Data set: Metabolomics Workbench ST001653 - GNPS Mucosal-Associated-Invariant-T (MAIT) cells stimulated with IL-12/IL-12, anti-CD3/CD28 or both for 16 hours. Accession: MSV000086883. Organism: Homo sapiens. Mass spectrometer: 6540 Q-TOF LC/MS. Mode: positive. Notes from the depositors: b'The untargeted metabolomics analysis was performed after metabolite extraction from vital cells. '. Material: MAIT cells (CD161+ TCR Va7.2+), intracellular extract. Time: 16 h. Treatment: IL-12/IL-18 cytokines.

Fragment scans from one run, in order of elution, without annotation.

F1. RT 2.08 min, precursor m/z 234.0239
176.0649 100
148.9051 80
60.9856 75
146.0600 32
61.0014 12
61.0114 7
176.1243 5

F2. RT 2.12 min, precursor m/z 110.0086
66.0416 100
69.5707 15
87.1424 15
72.7242 8
69.5821 5

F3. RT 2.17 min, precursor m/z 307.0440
84.0439 100
205.0089 41
179.0480 33
76.0190 26
146.1140 21
82.9457 16
76.1038 10
84.0839 6

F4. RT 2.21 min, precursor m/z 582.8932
582.8910 100
136.0584 100
293.9795 89
479.8453 65
176.0645 53
413.7197 39
352.9347 35
419.0581 31
292.9888 29
176.9518 23
248.0741 20
98.9453 17
177.1091 11
351.9344 7
506.5899 5

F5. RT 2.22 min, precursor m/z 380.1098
80.9468 100
116.0140 61
179.0459 46
226.0431 40
87.0980 33
138.9064 31
233.0531 20
82.9426 15
298.7229 9
80.9796 6
305.0788 6
179.0826 4

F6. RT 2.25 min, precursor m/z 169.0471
66.9372 100
83.9489 69
82.0112 31
66.9726 5

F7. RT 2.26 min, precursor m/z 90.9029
79.0412 100
78.0326 76
79.0652 12

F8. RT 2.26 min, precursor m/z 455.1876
455.1894 100
80.9469 42
302.8233 40
164.9294 27
249.8034 16
292.0309 3
80.9830 2

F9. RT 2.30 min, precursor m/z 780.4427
432.6916 100
665.4793 100
549.8953 88
256.8195 75
98.9183 60
548.6141 60
80.9467 51
566.2958 47
736.5195 44
430.6990 38
138.9023 37
664.5249 37
536.7914 34
433.2226 30
606.5782 30
722.8086 26
665.5638 24
544.7114 22
79.0416 22
706.1685 21
161.8113 21
473.3730 21
710.1884 21
643.7629 20
491.0177 19
666.5263 18
736.5474 18
724.8057 18

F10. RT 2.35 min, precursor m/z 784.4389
666.5177 100
711.7646 59
80.9487 52
682.5680 46
668.5139 32
609.6840 32
548.5966 30
74.9562 26
728.4656 24
682.4529 22
548.8184 20
658.5853 19
537.8240 14
333.8853 14
784.4335 13
315.8227 12
326.9720 12
427.0040 11
403.4175 9
455.0457 9
775.7438 9
376.8044 8
499.1999 8
670.4822 7
711.8422 6
666.6068 6
732.4771 6
668.8813 6

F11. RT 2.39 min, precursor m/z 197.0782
149.0417 100
156.0892 66
84.0789 65
100.0952 62
81.9493 30
80.9466 29
82.0987 9
149.0963 6
84.1190 5
168.8599 5

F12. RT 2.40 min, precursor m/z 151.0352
68.9811 100
60.9860 44
66.0185 25
106.0655 24
104.9560 23
70.9785 18
67.0170 10
69.0167 5
111.9692 4

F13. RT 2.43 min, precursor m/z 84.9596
84.9594 100
84.9849 9
84.9978 7
85.0149 7

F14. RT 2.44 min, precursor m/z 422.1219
172.0427 100
76.0194 91
80.9485 52
238.8249 35
308.1517 14
332.9333 13
259.0324 13
306.7606 11
275.0657 10
275.7408 8
275.0840 7
172.8211 7
179.0605 4

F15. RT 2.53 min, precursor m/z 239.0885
113.0702 100
124.1192 46
165.0539 43
84.0432 21
156.8650 13
178.0730 6
160.8994 5

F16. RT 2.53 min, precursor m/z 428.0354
136.0648 100
248.8818 58
428.0311 55
330.0148 54
80.9467 35
413.1847 24
211.2091 21
81.1079 17
416.2425 13
359.3323 12
180.1430 12
136.1009 10
325.2454 10
326.7457 4

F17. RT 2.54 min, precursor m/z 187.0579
142.1231 100
72.0387 52
108.9601 42
100.9560 41
122.9646 33
97.9587 24
152.9796 23
97.8585 11
108.9813 9

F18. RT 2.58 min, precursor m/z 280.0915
232.8695 100
72.0811 55
145.0169 39
164.0575 38
178.0653 32
96.9209 27
232.9071 22
121.0816 22
150.0638 20
232.9360 7
233.1379 7
206.9784 4

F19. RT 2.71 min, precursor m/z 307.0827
76.0205 100
80.9480 54
84.0432 53
130.0490 53
130.0307 47
100.0206 46
85.0117 43
198.0627 34
73.0525 32
88.0222 32
95.0383 26
164.9195 25
113.0432 25
264.0166 23
158.0236 22
145.0565 21
72.0419 20
179.0451 15
115.0094 14
77.0413 14
202.0372 13
85.0512 12
116.0136 11
171.0733 9
169.0928 8
87.0637 8
114.1213 6
143.1397 6

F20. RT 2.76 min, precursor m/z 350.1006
146.0265 100
78.0165 51
118.0329 41
176.0933 39
293.7896 33
162.0195 24
77.9508 18
203.0488 16
199.9421 15
157.0396 15
232.0343 14
80.9462 13
289.8238 8
76.0220 6

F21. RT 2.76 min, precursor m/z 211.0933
77.0383 100
96.9618 90
168.0563 57
80.9459 23
153.1401 17
128.1631 12
153.1745 11
77.0650 8

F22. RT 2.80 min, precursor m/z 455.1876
332.8427 100
360.7546 87
80.9465 82
82.9461 75
432.1926 57
384.3391 50
344.6564 46
360.8188 39
158.9786 29
343.1797 27
271.1004 26
128.0044 18
80.9647 12
303.8823 7

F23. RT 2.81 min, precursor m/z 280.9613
136.0625 100
74.0589 53
216.9413 50
164.0581 43
178.0705 42
234.9287 41
190.8758 35
224.9102 28
84.9577 28
73.0688 13
247.9711 11
214.8601 10
191.9117 8
224.9304 7
136.1033 7
223.1229 6
224.9829 5
164.0984 5

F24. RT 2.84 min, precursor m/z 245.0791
119.0813 100
167.8643 72
195.8657 42
198.9342 13
84.9571 10
167.9205 7

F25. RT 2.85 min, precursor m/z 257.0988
98.9820 100
60.0791 91
142.8955 90
121.1000 53
136.0615 27
121.1245 12
80.9428 10
198.1233 6
121.1469 5
142.9566 5

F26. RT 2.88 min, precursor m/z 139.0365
97.9677 100
100.9317 83
95.9747 43
72.9373 40
98.9350 11
121.0404 9
121.1085 8
120.9542 5

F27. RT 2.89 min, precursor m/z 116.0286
86.0155 100
74.9304 62
76.9286 45
75.0012 40
89.0164 22
81.0332 7

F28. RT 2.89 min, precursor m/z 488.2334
130.1003 100
129.1010 92
488.2302 81
244.1288 63
244.1621 62
84.0801 56
321.1536 44
374.1676 34
226.1169 32
245.1270 31
227.0658 27
161.0148 27
116.0647 22
355.2967 18
235.0704 17
244.1940 10
331.1622 10
245.1549 10
339.3305 9
372.4167 8
324.7865 7
330.1741 7
262.2266 7
129.1437 6
356.8710 6
456.8286 5
374.1111 4
227.1083 4

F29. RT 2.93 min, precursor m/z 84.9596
70.0641 100
70.0989 9

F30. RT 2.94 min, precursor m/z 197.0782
174.9401 100
72.9356 42
167.9244 25
132.9029 25
138.9631 24
136.9028 19
166.9534 19
136.9236 5
